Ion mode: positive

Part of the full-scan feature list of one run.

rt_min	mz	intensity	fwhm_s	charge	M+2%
0.72	441.890	8.4e1	4	-	-
0.72	269.957	8.3e1	4	-	-
0.72	386.927	7.3e1	3	-	-
0.72	127.028	6.5e1	4	-	-
0.73	223.992	6.0e2	4	-	-
0.73	671.844	3.2e2	3	1	44
0.73	213.921	2.8e2	4	-	-
0.73	643.879	2.0e2	3	-	-
0.73	268.956	1.8e2	5	-	-
0.73	128.025	1.6e2	5	-	-
0.73	183.970	1.5e2	5	-	-
0.73	151.041	1.5e2	5	-	-
0.73	700.810	1.2e2	3	-	-
0.73	231.934	1.1e2	3	-	-
0.73	201.980	1.0e2	4	-	-
0.73	611.900	7.1e1	4	-	-
0.74	112.010	3.4e2	5	-	-
0.74	114.992	1.3e2	4	-	-
0.74	244.027	1.2e2	4	-	-
0.74	214.921	8.2e1	4	-	-
0.74	556.873	6.7e1	3	-	-
0.76	320.872	1.0e3	2	-	-
0.76	322.874	4.1e2	2	-	-
0.78	274.880	5.2e2	3	-	-
0.78	190.918	1.7e2	3	-	-
0.78	526.767	1.5e2	3	-	-
0.79	124.927	1.8e2	4	-	-
0.79	296.814	1.6e2	2	-	-
0.79	276.881	1.4e2	3	-	-
0.79	290.853	1.7e3	4	-	-
0.79	206.889	1.2e3	3	-	-
0.79	122.928	9.7e2	4	-	-
0.79	292.854	5.1e2	3	-	-
0.79	208.891	3.1e2	3	-	-
0.79	616.688	1.6e2	2	-	-
0.79	448.759	1.6e2	2	-	-
0.79	542.739	1.0e2	2	-	-
0.79	948.500	6.7e1	2	-	-
0.80	608.668	9.6e1	2	-	-
0.82	208.978	6.7e2	2	-	-
0.82	204.874	3.2e2	2	-	-
0.83	175.124	2.6e2	3	-	-
0.83	222.036	2.2e2	2	-	-
0.83	296.078	1.9e2	3	-	-
0.84	185.038	5.5e2	3	-	-
0.84	171.022	3.1e2	2	-	-
0.84	184.078	1.8e2	3	-	-
0.85	258.117	3.2e2	3	-	-
0.85	130.051	5.0e2	4	-	-
0.85	102.058	1.5e2	3	-	-
0.86	219.033	2.4e2	6	-	-
0.86	104.073	2.1e2	3	-	-
0.86	134.056	8.9e1	3	-	-
0.86	177.070	6.7e1	6	-	-
0.87	147.079	3.7e2	4	-	-
0.87	215.024	3.4e2	3	-	-
0.87	203.058	1.5e2	4	-	-
0.89	455.123	5.4e2	2	-	-
0.90	293.069	6.5e2	2	-	-
0.91	116.071	4.6e2	4	-	-
0.91	490.188	3.3e2	4	-	-
0.92	348.074	1.0e3	3	1	-
0.92	276.125	6.1e2	3	-	-
0.92	543.138	6.0e2	3	1	17
0.92	335.071	4.9e2	2	-	-
0.92	325.117	3.1e2	2	-	-
0.92	503.217	2.2e2	3	-	-
0.92	161.096	1.8e2	3	-	-
0.92	127.043	1.7e2	4	-	-
0.92	123.059	1.4e2	2	-	-
0.92	130.089	8.9e1	3	-	-
0.92	163.066	8.3e1	2	-	-
0.92	268.107	7.4e1	3	-	-
0.92	783.224	7.1e1	2	-	-
0.93	263.021	5.8e2	11	-	-
0.93	707.223	2.6e2	3	1	-
0.93	247.049	2.4e2	12	-	-
0.93	514.136	1.1e2	4	-	-
0.93	484.126	8.9e1	4	-	-
0.93	265.024	8.3e1	9	-	-
0.93	462.193	7.1e1	4	-	-
0.94	381.073	3.4e3	10	-	-
0.94	365.108	1.2e3	6	1	-
0.94	382.087	8.7e2	5	-	-
0.94	383.087	6.9e2	6	1	-
0.94	723.205	4.9e2	3	1	-
0.94	643.180	1.0e2	4	-	-
0.94	613.173	6.6e1	3	-	-
0.95	460.210	4.7e2	3	-	-
0.95	585.117	1.2e2	3	-	-
0.95	797.128	6.8e1	3	-	-
0.96	242.995	4.4e2	3	-	-
0.96	118.089	3.1e2	3	-	-
0.96	859.133	1.1e2	10	-	-
0.96	623.067	1.1e2	3	-	-
0.96	261.064	1.1e2	4	-	-
0.96	859.123	1.0e2	4	-	-
0.98	277.038	3.4e2	8	-	-
0.98	165.059	1.6e2	4	-	-
0.98	517.011	1.5e2	6	-	-
